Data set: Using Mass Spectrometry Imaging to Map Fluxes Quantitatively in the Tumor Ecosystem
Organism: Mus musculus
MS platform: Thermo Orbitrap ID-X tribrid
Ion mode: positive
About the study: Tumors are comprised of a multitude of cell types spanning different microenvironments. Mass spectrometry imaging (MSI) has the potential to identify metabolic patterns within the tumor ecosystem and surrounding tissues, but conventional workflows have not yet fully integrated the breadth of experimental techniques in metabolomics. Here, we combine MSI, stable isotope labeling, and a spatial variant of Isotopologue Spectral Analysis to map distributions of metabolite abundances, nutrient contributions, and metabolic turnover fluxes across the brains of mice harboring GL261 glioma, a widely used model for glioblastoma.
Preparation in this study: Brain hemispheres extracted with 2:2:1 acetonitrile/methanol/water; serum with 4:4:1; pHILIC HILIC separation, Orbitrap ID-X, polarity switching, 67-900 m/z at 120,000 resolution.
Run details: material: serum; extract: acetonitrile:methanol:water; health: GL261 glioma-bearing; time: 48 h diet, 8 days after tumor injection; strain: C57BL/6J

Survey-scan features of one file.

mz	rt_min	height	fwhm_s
258.170	1.96	3.1e4	12
126.055	1.96	2.5e4	49
173.117	1.96	2.0e4	75
168.032	1.96	1.8e4	12
111.092	1.99	8.0e4	106
336.155	2.02	1.3e4	16
107.073	2.02	1.3e4	54
403.233	2.02	1.2e4	58
137.071	2.02	1.1e4	73
356.280	2.02	9.8e3	16
96.081	2.02	9.2e3	10
302.196	2.06	1.2e5	18
304.212	2.06	9.1e4	18
190.180	2.06	6.9e4	20
258.279	2.06	1.8e4	32
212.164	2.06	1.6e4	73
664.460	2.06	1.6e4	75
90.021	2.06	9.7e3	31
438.270	2.06	9.1e3	16
394.244	2.06	8.3e3	20
122.082	2.09	1.8e4	14
364.197	2.09	1.3e4	62
92.032	2.09	1.0e4	22
137.046	2.13	1.2e5	12
113.035	2.13	4.2e4	12
378.212	2.13	1.5e4	73
296.258	2.13	1.3e4	73
111.044	2.16	3.4e4	77
144.066	2.16	2.9e4	20
267.097	2.16	2.0e4	10
620.437	2.16	1.7e4	126
424.363	2.16	1.5e4	54
466.265	2.16	1.4e4	73
556.442	2.16	1.3e4	20
538.539	2.16	1.1e4	52
352.233	2.16	1.1e4	16
376.233	2.16	9.8e3	26
420.259	2.16	9.4e3	33
163.112	2.16	9.4e3	24
167.070	2.19	1.3e4	14
468.389	2.19	1.3e4	43
300.180	2.19	1.1e4	16
185.117	2.19	1.1e4	69
128.082	2.19	9.7e3	18
278.160	2.19	9.2e3	25
422.239	2.19	8.5e3	24
167.081	2.22	1.7e4	20
470.259	2.22	1.0e4	16
154.061	2.26	1.2e5	14
245.095	2.26	5.3e4	12
286.103	2.26	3.2e4	14
227.085	2.26	2.4e4	8
512.416	2.26	1.3e4	39
197.154	2.26	9.9e3	25
276.196	2.26	9.3e3	43
255.195	2.26	9.1e3	38
114.055	2.29	1.5e5	10
132.066	2.29	5.1e4	10
251.160	2.29	2.7e4	16
130.967	2.29	9.8e3	31
115.095	2.29	9.0e3	25
151.061	2.33	1.3e5	12
220.137	2.33	7.7e4	14
125.096	2.33	3.3e4	56
346.222	2.33	2.1e4	23
206.085	2.33	1.8e4	15
237.185	2.33	1.7e4	75
149.023	2.33	1.5e4	75
140.034	2.33	1.5e4	12
157.086	2.33	1.2e4	71
243.100	2.33	1.2e4	10
322.186	2.33	1.1e4	26
482.260	2.33	9.9e3	28
228.159	2.33	9.4e3	30
169.122	2.33	8.9e3	21
213.112	2.33	8.7e3	19
214.253	2.36	1.6e5	33
245.150	2.36	7.3e4	54
127.073	2.36	6.7e4	77
244.154	2.36	6.6e4	19
240.102	2.36	6.2e4	17
203.110	2.36	5.1e4	14
164.092	2.36	4.5e4	12
195.138	2.36	3.5e4	77
118.123	2.36	3.4e4	116
182.085	2.36	2.9e4	55
181.142	2.36	2.0e4	118
213.149	2.36	1.8e4	71
547.915	2.36	1.7e4	30
209.154	2.36	1.7e4	71
241.093	2.36	1.7e4	8
330.173	2.36	1.6e4	8
129.102	2.36	1.5e4	77
149.132	2.36	1.4e4	73
260.164	2.36	1.4e4	94
215.128	2.36	1.4e4	50
536.165	2.36	1.3e4	59
436.254	2.36	1.3e4	81
120.056	2.36	1.2e4	61
128.107	2.36	1.1e4	31
272.295	2.36	1.1e4	33
311.294	2.36	1.1e4	52
101.071	2.36	1.1e4	16
193.143	2.36	1.1e4	38
96.081	2.36	1.0e4	36
183.138	2.36	1.0e4	42
183.993	2.36	1.0e4	69
76.076	2.36	9.9e3	13
83.086	2.36	9.1e3	39
131.048	2.36	9.0e3	14
187.097	2.36	8.7e3	24
122.093	2.40	4.5e4	12
176.165	2.40	3.0e4	21
227.200	2.40	2.8e4	51
269.247	2.40	2.4e4	67
99.080	2.40	1.7e4	75
193.122	2.40	1.6e4	73
165.102	2.40	1.2e4	59
162.009	2.40	1.2e4	57
159.117	2.40	1.1e4	65
197.117	2.40	1.0e4	65
180.088	2.40	1.0e4	8
204.123	2.40	8.3e3	13
162.076	2.43	1.8e4	21
139.027	2.43	1.8e4	126
161.096	2.43	1.0e4	39
377.146	2.47	9.6e4	19
469.938	2.47	1.8e4	28
155.070	2.47	1.1e4	36
146.137	2.47	1.1e4	30
708.512	2.47	1.1e4	40
228.123	2.47	9.9e3	61
329.157	2.47	8.7e3	13
70.065	2.47	7.9e3	19
216.232	2.50	4.4e4	29
144.985	2.50	2.1e4	38
179.126	2.50	1.6e4	118
85.028	2.50	1.4e4	33
177.127	2.50	1.4e4	75
126.091	2.50	1.0e4	65
138.094	2.50	9.7e3	17
146.983	2.50	9.2e3	34
134.071	2.50	8.9e3	47
111.055	2.54	1.1e5	77
236.168	2.54	2.9e4	17
344.207	2.54	2.8e4	30
294.155	2.54	1.7e4	21
76.039	2.54	1.6e4	17
75.055	2.54	1.6e4	77
118.050	2.54	1.2e4	8
147.080	2.54	1.1e4	45
207.124	2.54	1.0e4	49
132.081	2.54	9.9e3	57
230.175	2.54	9.6e3	49
116.107	2.54	7.7e3	9
191.107	2.54	7.5e3	23
192.102	2.57	1.3e5	53
160.133	2.57	7.2e4	15
114.128	2.57	3.6e4	15
161.107	2.57	3.2e4	59
273.121	2.57	3.1e4	15
151.087	2.57	3.0e4	112
257.113	2.57	2.2e4	17
271.114	2.57	1.7e4	11
179.118	2.57	1.3e4	26
143.082	2.57	1.3e4	71
171.121	2.57	1.2e4	47
208.133	2.57	1.1e4	38
103.131	2.57	7.5e3	9
134.096	2.61	7.4e4	110
122.094	2.61	6.0e4	34
230.248	2.61	3.0e4	51
74.060	2.61	2.4e4	79
302.171	2.61	2.0e4	32
105.954	2.61	1.8e4	77
144.979	2.61	1.6e4	52
274.124	2.61	1.5e4	11
267.120	2.61	1.3e4	9
190.051	2.61	1.2e4	53
529.905	2.61	1.2e4	21
239.164	2.61	1.2e4	73
165.127	2.61	1.0e4	32
229.107	2.64	8.7e3	19
451.928	2.68	1.7e4	32
223.152	2.68	1.3e4	101
163.131	2.68	1.2e4	120
215.139	2.68	1.1e4	34
158.081	2.68	1.1e4	13
258.108	2.71	4.5e4	17
138.055	2.71	1.5e4	67
147.117	2.71	1.3e4	69
191.179	2.71	1.2e4	38
221.117	2.71	1.1e4	44
153.110	2.71	1.1e4	53
217.107	2.71	9.2e3	40
199.152	2.71	9.0e3	51
213.112	2.71	7.7e3	9
371.167	2.75	2.3e4	11
193.105	2.75	1.3e4	47
138.094	2.75	9.9e3	11
253.143	2.75	8.7e3	21
267.159	2.75	7.0e3	26
325.154	2.79	4.1e4	15
230.139	2.79	2.4e4	26
224.128	2.79	9.8e3	28
309.227	2.79	8.3e3	19
208.170	2.79	7.3e3	9
227.125	2.82	1.5e5	11
114.068	2.82	1.5e5	9
114.069	2.82	1.3e5	17
217.014	2.82	1.2e5	15
136.048	2.82	1.1e5	15
219.013	2.82	4.8e4	17
528.270	2.82	4.7e4	17
776.512	2.82	2.6e4	19
340.234	2.82	1.4e4	13
322.186	2.82	1.1e4	23
146.118	2.82	1.0e4	26
128.082	2.82	9.1e3	62
115.063	2.86	1.6e5	15
114.069	2.89	1.2e5	11
114.070	2.89	4.3e4	11
355.173	2.89	1.6e4	11
210.134	2.93	4.6e4	21
330.191	2.93	1.4e4	21
228.159	2.93	9.7e3	13
242.113	2.96	3.1e4	17
129.076	2.96	2.0e4	13
201.066	2.96	2.0e4	11
256.118	2.96	1.1e4	17
175.112	2.96	1.0e4	36
160.097	2.96	7.7e3	26
197.154	2.96	7.4e3	21
276.180	3.00	8.5e4	17
110.071	3.00	5.1e4	19
155.045	3.00	4.4e4	19
237.911	3.00	4.3e4	77
271.092	3.00	2.5e4	13
109.040	3.00	2.3e4	26
130.050	3.00	1.9e4	32
274.165	3.00	1.7e4	69
206.025	3.00	1.4e4	59
156.077	3.00	1.3e4	17
377.229	3.00	1.2e4	118
239.128	3.00	1.0e4	67
260.149	3.00	9.8e3	55
125.079	3.00	9.7e3	43
130.080	3.00	9.6e3	9
130.966	3.00	9.4e3	17
127.050	3.00	8.5e3	11
396.223	3.00	8.3e3	17
512.416	3.00	8.1e3	53
577.414	3.00	7.8e3	30
167.076	3.03	1.3e5	13
83.060	3.03	1.1e5	189
104.037	3.03	9.7e4	291
376.092	3.03	5.7e4	23
168.079	3.03	4.4e4	13
244.263	3.03	2.7e4	64
169.082	3.03	1.7e4	9
144.979	3.03	1.7e4	32
173.128	3.03	1.6e4	21
684.203	3.03	1.4e4	104
97.040	3.03	1.3e4	71
250.941	3.03	1.2e4	38
276.109	3.03	1.1e4	11
252.939	3.03	1.1e4	26
364.233	3.03	1.1e4	19
133.086	3.03	9.9e3	47
149.071	3.03	8.8e3	17
319.165	3.03	8.7e3	13
468.389	3.03	8.0e3	34
445.335	3.03	7.2e3	17
158.118	3.07	1.1e5	17
324.846	3.07	4.7e4	23
166.097	3.07	3.4e4	63
322.847	3.07	3.1e4	36
123.093	3.07	2.4e4	107
326.844	3.07	1.7e4	45
460.269	3.07	1.5e4	15
182.154	3.07	1.4e4	114
276.159	3.07	1.3e4	59
309.227	3.07	9.1e3	17
103.131	3.07	8.8e3	51
207.113	3.07	7.7e3	11
611.185	3.07	7.7e3	21
282.279	3.11	4.7e4	47
338.342	3.11	2.7e4	49
256.263	3.11	1.6e4	62
206.154	3.11	1.6e4	118
547.916	3.11	1.3e4	13
107.073	3.11	1.1e4	62
284.295	3.11	1.1e4	60
208.133	3.11	1.1e4	34
138.094	3.11	9.2e3	17
122.105	3.11	8.0e3	28
489.361	3.11	7.8e3	21
143.118	3.14	3.8e4	21
782.569	3.18	7.4e3	21
556.442	3.18	6.6e3	17
92.039	3.18	5.5e3	13
245.077	3.21	7.0e4	15
267.059	3.21	4.3e4	15
121.072	3.21	3.5e4	19
114.038	3.21	3.5e4	13
217.105	3.21	2.2e4	17
475.325	3.21	2.2e4	21
391.961	3.21	1.9e4	17
122.076	3.21	1.6e4	19
115.041	3.21	1.5e4	13
373.950	3.21	1.4e4	34
116.045	3.21	1.2e4	13
251.097	3.21	8.7e3	8
429.373	3.21	6.1e3	15
495.934	3.21	4.9e3	9
186.222	3.25	1.2e4	38
247.092	3.25	1.0e4	11
313.983	3.25	9.8e3	11
151.116	3.25	8.3e3	15
273.167	3.25	7.4e3	13
152.057	3.28	3.4e4	23
137.046	3.28	1.0e4	13
269.074	3.28	9.4e3	11
211.069	3.28	7.5e3	13
250.051	3.28	7.0e3	15
249.157	3.28	6.8e3	9
221.092	3.32	4.0e4	17
203.082	3.32	2.7e4	17
721.507	3.32	2.1e4	17
248.064	3.32	1.2e4	13
90.055	3.32	7.8e3	23
105.045	3.35	1.5e5	330
226.082	3.35	1.3e5	15
203.139	3.35	2.7e4	17
231.099	3.35	1.4e4	13
242.158	3.35	1.4e4	28
232.102	3.35	1.3e4	17
233.106	3.35	1.2e4	13
175.087	3.35	9.9e3	11
230.096	3.35	9.5e3	11
130.065	3.35	8.1e3	28
234.109	3.35	8.0e3	9
421.254	3.35	6.7e3	11
327.062	3.39	2.1e4	11
146.118	3.39	8.0e3	26
167.079	3.39	6.3e3	17
182.190	3.39	6.0e3	13
70.065	3.39	5.6e3	19
218.133	3.42	1.1e5	11
400.084	3.42	4.1e4	13
132.138	3.42	1.5e4	124
202.144	3.42	1.4e4	17
451.927	3.42	1.4e4	9
212.113	3.42	1.1e4	9
200.237	3.42	9.6e3	9
439.353	3.46	7.1e4	30
203.220	3.46	5.0e4	19
223.088	3.46	4.1e4	17
322.107	3.46	3.6e4	17
169.058	3.46	3.0e4	17
423.187	3.46	2.8e4	11
120.066	3.46	2.5e4	19
190.107	3.50	7.9e4	30
324.846	3.50	6.4e4	17
333.334	3.50	5.3e4	62
360.362	3.50	3.7e4	154
194.118	3.50	3.6e4	89
405.039	3.50	3.4e4	19
326.844	3.50	2.7e4	19
145.097	3.50	2.6e4	30
426.218	3.50	2.2e4	8
194.154	3.50	2.1e4	25
303.146	3.50	2.0e4	13
340.394	3.50	1.9e4	60
132.076	3.50	1.9e4	13
227.139	3.50	1.3e4	36
150.086	3.50	1.1e4	13
133.079	3.50	1.0e4	15
420.259	3.50	8.6e3	15
166.073	3.53	8.9e4	17
366.185	3.53	8.2e4	11
298.115	3.53	4.5e4	15
322.847	3.53	3.9e4	17
178.086	3.53	3.8e4	17
115.075	3.53	3.4e4	30
182.085	3.53	2.6e4	38
141.091	3.53	2.3e4	30
290.160	3.53	2.3e4	25
179.107	3.53	1.9e4	32
312.155	3.53	1.9e4	19
302.142	3.53	1.9e4	15
151.112	3.53	1.6e4	38
301.139	3.53	1.6e4	15
257.150	3.53	1.6e4	19
574.270	3.53	1.5e4	8
371.265	3.53	1.5e4	32
228.123	3.53	1.4e4	38
312.362	3.53	1.4e4	45
330.191	3.53	1.3e4	28
321.167	3.53	1.3e4	11
